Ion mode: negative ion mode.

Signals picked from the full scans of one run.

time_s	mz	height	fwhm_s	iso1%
243	98.967	3.8e4	6	-
245	76.012	4.8e5	27	-
245	154.999	4.1e5	40	-
245	219.015	3.4e5	18	-
245	142.999	3.3e5	24	-
245	75.026	1.3e5	15	-
245	472.109	1.3e5	41	-
245	74.992	1.2e5	25	-
245	157.015	1.0e5	34	-
245	220.179	4.2e4	6	-
245	468.839	4.1e4	22	-
245	309.047	4.0e4	28	-
245	294.180	4.0e4	4	-
246	608.099	4.0e4	16	-
246	115.004	5.2e5	9	-
246	505.101	2.5e5	40	-
246	215.068	2.5e5	22	-
246	713.125	1.8e5	28	28
246	409.028	7.8e4	6	-
246	406.054	5.7e4	12	-
246	224.057	5.4e4	19	-
246	886.559	4.4e4	6	-
247	655.138	7.3e4	16	28
247	434.063	5.7e4	24	-
248	177.041	2.4e5	45	-
248	77.013	1.5e5	27	-
248	469.137	1.2e5	43	-
248	134.061	9.5e4	27	-
248	393.085	7.6e4	48	-
248	153.991	7.3e4	25	-
248	363.099	6.1e4	25	-
248	154.088	3.9e4	6	-
248	362.894	3.7e4	4	-
249	374.042	8.8e4	24	-
249	334.047	5.1e4	25	-
249	468.092	8.1e4	10	-
249	260.034	5.8e4	16	-
249	193.024	5.2e4	9	-
249	712.129	4.4e4	13	-
251	607.095	1.3e5	24	-
251	117.015	1.0e5	9	-
251	709.073	5.2e4	6	-
251	215.057	4.8e4	27	-
252	303.054	7.5e4	25	-
252	698.133	4.8e4	22	-
252	313.038	4.2e5	29	15
252	115.071	9.5e4	22	-
252	554.091	7.4e4	23	35
252	837.126	5.5e4	13	-
252	449.075	5.4e4	19	-
252	100.041	3.9e4	7	-
254	117.053	9.3e4	12	-
254	870.593	7.5e4	7	-
254	221.022	6.5e4	7	-
254	575.070	6.2e4	19	-
254	185.155	4.6e4	24	-
254	311.169	3.9e4	31	-
255	378.058	7.7e4	25	-
255	553.086	3.8e5	24	-
255	75.007	1.1e5	7	-
255	117.025	9.6e4	7	-
255	552.089	9.0e4	24	-
255	143.035	7.1e4	13	-
255	83.025	5.5e4	19	-
255	236.005	5.5e4	4	-
255	221.118	5.4e4	7	-
255	151.050	5.0e4	7	-
255	321.027	4.1e4	4	-
257	117.015	1.4e5	9	-
257	220.945	5.4e4	18	-
258	74.001	1.5e5	37	-
258	117.015	1.4e5	12	-
258	89.002	1.2e5	10	-
258	116.986	1.1e5	9	-
258	117.023	1.0e5	7	-
258	156.031	8.3e4	63	-
258	885.556	7.8e4	44	-
258	188.996	5.3e4	6	-
260	312.042	1.2e5	28	-
260	176.029	1.1e5	18	-
260	681.098	1.0e5	25	27
260	329.013	7.6e4	28	-
260	151.004	6.3e4	28	-
260	157.051	6.1e4	24	-
260	101.036	5.7e4	13	-
261	91.029	1.4e5	39	-
261	110.976	1.2e5	19	-
261	221.020	1.1e5	33	-
261	334.019	1.0e5	12	-
261	269.031	9.5e4	12	-
261	418.032	8.1e4	24	-
261	792.545	7.9e4	37	-
261	137.036	7.7e4	25	-
261	137.025	6.3e4	24	-
261	134.061	5.8e4	9	-
261	521.096	4.4e4	12	-
261	303.037	3.8e4	19	-
262	406.069	3.6e5	24	-
262	477.053	3.5e5	25	21
262	375.039	3.1e5	31	14
262	335.080	2.5e5	24	16
262	392.053	2.5e5	36	-
262	419.029	2.5e5	24	17
262	435.060	2.2e5	52	-
262	388.021	2.1e5	15	-
262	306.089	1.3e5	18	-
262	466.089	1.1e5	22	-
262	699.130	8.1e4	23	-
262	418.068	5.6e4	43	-
262	597.077	5.3e4	12	-
262	613.111	5.2e4	9	-
262	275.058	5.0e4	28	-
262	307.085	4.8e5	31	-
262	467.086	3.7e5	24	-
262	381.032	3.4e5	15	-
262	150.049	2.9e5	43	-
262	405.049	2.4e5	54	-
262	376.058	1.8e5	37	-
262	517.065	1.7e5	24	26
262	221.022	1.3e5	13	-
262	481.025	1.0e5	46	-
262	599.093	9.6e4	27	-
262	469.119	8.7e4	9	-
262	334.084	8.6e4	7	-
262	169.015	8.4e4	45	-
262	227.020	8.2e4	33	-
262	243.081	7.0e4	17	-
262	194.043	6.8e4	9	-
262	145.010	6.7e4	15	-
262	221.119	5.3e4	6	-
262	516.069	4.6e4	25	-
262	403.034	4.4e4	16	-
262	659.115	4.3e4	4	-
264	119.024	2.0e5	36	-
264	847.597	6.6e4	30	-
264	818.560	6.2e4	33	-
264	147.019	6.0e4	15	-
264	868.577	5.3e4	27	-
264	511.084	5.3e4	15	-
264	220.179	4.8e4	12	-
265	480.081	4.0e4	15	-
265	72.993	2.5e5	84	-
265	243.052	2.3e5	28	-
265	433.025	1.9e5	35	-
265	432.119	1.5e5	50	-
265	170.092	1.2e5	25	-
265	191.009	1.2e5	30	-
265	396.051	1.0e5	19	11
265	154.088	8.2e4	9	-
265	320.956	5.5e4	4	-
265	439.079	5.4e4	28	-
265	462.070	5.2e4	23	-
265	102.028	5.1e4	22	-
265	112.999	4.5e4	15	-
265	282.280	4.2e4	4	-
265	119.035	3.9e4	9	-
265	225.041	3.8e4	6	-
265	440.142	3.8e4	6	-
267	436.079	2.8e5	44	-
267	419.064	2.1e5	56	-
267	378.074	1.6e5	29	-
267	510.083	1.4e5	34	-
267	261.043	7.5e4	16	-
267	379.035	5.8e4	16	-
267	366.058	4.2e4	10	-
267	564.091	3.9e4	15	-
267	162.013	2.0e5	31	-
267	565.088	1.7e5	25	25
267	549.090	1.3e5	28	23
267	423.048	1.2e5	30	-
267	219.107	9.2e4	43	-
267	418.081	7.7e4	10	-
267	308.088	7.0e4	21	-
267	254.031	6.9e4	13	-
267	193.024	6.4e4	16	-
267	436.042	5.3e4	22	-
267	265.148	5.2e4	9	-
267	124.041	4.9e4	6	-
267	450.801	3.9e4	17	-
268	87.009	4.7e5	82	-
268	173.096	2.2e5	22	-
268	89.022	1.3e5	7	-
268	221.116	5.6e4	9	-
268	915.190	5.6e4	7	-
268	185.082	5.2e4	12	-
268	74.033	4.5e4	22	-
270	83.014	4.3e5	28	-
270	89.002	1.1e5	7	-
270	901.177	1.1e5	72	-
270	487.054	9.1e4	31	-
270	412.088	4.3e4	48	-
271	451.029	4.8e4	13	-
271	210.987	1.5e5	43	-
271	88.988	1.2e5	15	-
271	116.986	1.0e5	6	-
271	156.076	9.5e4	13	-
271	795.149	9.4e4	28	-
271	335.063	8.9e4	37	-
271	221.042	8.5e4	15	-
271	361.040	7.6e4	21	-
271	220.944	6.1e4	4	-
271	96.009	5.2e4	12	-
271	147.045	5.2e4	13	-
271	677.048	4.7e4	45	-
271	695.114	4.4e4	10	-
272	382.035	4.6e4	42	-
273	365.054	2.6e5	25	-
273	436.055	1.3e5	25	-
273	89.047	9.8e4	9	-
273	436.092	9.4e4	25	-
273	621.077	7.0e4	27	-
273	364.058	6.5e4	27	-
273	439.055	4.9e4	7	-
273	307.113	4.4e4	7	-
273	461.075	4.0e4	13	-
274	182.991	1.3e5	42	-
274	117.024	1.2e5	15	-
274	93.035	6.3e4	58	-
274	185.082	5.8e4	13	-
276	333.092	1.8e5	35	-
276	152.981	9.1e4	53	-
276	151.050	5.4e4	15	-
276	82.030	4.1e4	6	-
276	112.040	3.9e4	7	-
277	794.152	4.2e4	10	-
277	261.006	4.0e4	6	-
277	435.095	3.8e4	25	-
279	243.013	1.9e5	49	-
279	217.017	5.7e4	6	-
279	868.577	3.9e4	10	-
279	422.085	3.9e4	24	-
280	130.051	1.5e5	64	-
280	117.016	1.2e5	19	-
280	709.074	1.2e5	31	-
280	145.010	6.7e4	19	-
280	117.053	6.6e4	18	-
280	146.025	5.2e4	21	-
280	185.155	4.8e4	21	-
280	121.041	4.7e4	12	-
281	345.064	2.0e5	55	-
281	250.057	4.8e4	25	-
281	488.086	4.3e4	21	-
281	409.051	3.9e4	52	-
282	408.097	2.7e5	49	-
282	653.103	2.2e5	34	-
282	466.054	1.4e5	43	-
282	469.119	8.1e4	34	36
282	89.022	7.2e4	10	-
282	425.075	6.4e4	27	-
282	915.191	6.1e4	9	-
282	241.218	5.7e4	20	-
282	465.106	5.2e4	51	-
282	842.160	5.0e4	6	-
282	344.068	4.9e4	51	-
282	186.041	4.6e4	27	-
282	277.074	4.3e4	16	-
282	191.011	3.8e4	13	-
283	88.988	1.1e5	7	-
283	126.020	7.9e4	84	-
283	157.051	6.4e4	16	-
283	247.027	5.0e4	18	-
285	117.024	8.6e4	7	-
285	654.106	5.6e4	37	-
285	639.107	5.0e4	37	-
285	103.999	4.2e4	7	-
285	397.053	4.1e4	4	-
286	407.101	8.9e4	51	-
286	330.028	7.5e4	21	-
286	900.180	5.8e4	34	-
286	112.040	4.8e4	19	-
287	395.048	5.5e5	54	-
288	130.993	7.4e4	31	-
288	82.030	4.8e4	7	-
288	94.030	4.4e4	6	-
288	111.056	4.3e4	13	-
288	409.109	3.8e4	42	-
289	840.161	1.0e5	37	-
289	202.012	5.5e4	30	-
289	404.089	5.2e4	36	-
289	213.187	4.5e4	9	-
289	409.103	4.3e4	9	-
289	148.034	3.8e4	7	-
290	259.066	2.8e5	31	-
290	335.080	1.6e5	3	-
290	368.056	1.5e5	27	24
290	420.060	1.4e5	15	-
290	376.070	9.8e4	16	-
290	305.069	9.3e4	34	-
290	348.063	8.8e4	13	-
290	453.107	8.1e4	26	-
291	146.046	3.0e5	70	-
291	253.020	9.5e4	43	-
291	288.976	6.3e4	39	-
291	174.041	6.2e4	112	-
291	453.071	5.6e4	7	-
291	713.124	5.6e4	18	-
291	100.041	5.2e4	22	-
291	220.179	5.0e4	9	-
291	486.125	4.2e4	29	-
291	159.067	4.0e4	12	-
292	411.085	2.6e5	61	-
292	481.101	1.3e5	30	-
292	473.037	1.1e5	40	-
292	266.067	7.8e4	24	-
292	425.058	6.9e4	28	-
292	88.041	6.3e4	40	-
292	129.024	5.6e4	10	-
292	129.014	5.4e4	10	-
292	420.084	5.3e4	31	-
292	587.092	5.3e4	26	-
292	325.005	5.1e4	46	-
292	305.033	4.9e4	7	-
292	261.006	4.7e4	7	-
292	316.068	4.6e4	22	-
293	346.059	2.2e5	32	-
294	125.025	5.2e4	31	-
294	89.021	4.4e4	9	-
294	91.040	3.8e4	13	-
295	76.970	2.1e5	87	-
295	405.085	2.0e5	39	-
295	145.010	7.9e4	16	-
295	101.036	7.4e4	75	-
295	428.069	7.4e4	22	-
295	171.067	6.9e4	69	-
295	842.161	5.9e4	16	-
295	205.160	5.6e4	36	-
295	652.105	5.3e4	27	-
295	134.048	5.1e4	9	-
295	137.025	4.9e4	21	-
295	181.051	4.5e4	22	-
295	260.067	4.2e4	15	-
295	127.999	4.0e4	6	-
295	203.037	3.9e4	7	-
297	103.040	5.2e4	43	-
297	883.167	4.0e4	12	-
298	173.027	4.8e4	27	-
300	877.227	5.4e4	15	-
300	82.030	4.7e4	7	-
300	153.067	4.5e4	22	-
300	576.077	3.9e4	42	-
301	551.106	8.2e4	37	-
301	841.158	1.9e5	45	-
301	447.096	8.4e4	73	-
301	228.052	6.1e4	26	-
301	245.078	5.8e4	24	-
301	132.930	5.4e4	39	-
301	191.010	5.1e4	7	-
301	158.046	4.4e4	21	-
303	171.078	4.0e5	24	-
303	156.031	5.8e4	28	-
303	220.179	5.2e4	10	-
304	114.020	2.4e5	97	-
304	915.193	9.5e4	40	39
304	109.041	6.5e4	44	-
304	914.195	4.9e4	18	-
304	145.051	4.8e4	36	-
304	191.029	4.6e4	6	-
305	372.972	2.1e5	48	-
306	347.043	1.3e5	18	-
306	127.052	5.7e4	29	-
306	157.051	5.7e4	57	-
306	137.025	5.2e4	35	-
307	186.041	4.4e4	10	-
307	215.068	4.3e4	21	-
307	82.030	4.1e4	26	-
309	294.994	2.4e5	62	-
309	129.014	7.0e4	10	-
309	191.011	5.8e4	13	-
309	131.085	3.8e4	11	-
310	345.028	4.8e5	51	-
310	319.049	2.1e5	31	-
310	291.053	1.5e5	41	-
310	344.032	1.3e5	42	-
310	272.042	8.2e4	43	-
310	431.063	6.9e4	42	-
310	371.975	5.5e4	30	-
310	199.025	4.9e4	39	-
310	129.059	4.9e4	13	-
310	235.122	4.4e4	6	-
310	235.171	4.1e4	16	-
310	848.609	4.1e4	6	-
310	76.012	4.0e4	15	-
310	191.090	3.8e4	15	-
311	407.065	2.1e5	3	-
311	453.071	4.7e4	6	-
312	236.005	1.4e5	17	-
312	100.986	7.3e4	58	-
312	143.072	6.7e4	72	-
312	293.998	6.5e4	49	-
312	141.067	5.7e4	36	-
312	103.999	5.6e4	46	-
312	145.034	5.5e4	44	-
312	143.035	5.5e4	60	-
312	137.036	4.6e4	23	-
312	257.031	4.4e4	9	-
312	318.052	4.4e4	16	-
312	210.983	4.2e4	12	-
312	213.187	3.9e4	11	-
312	94.030	3.8e4	13	-
313	136.101	1.6e5	55	-
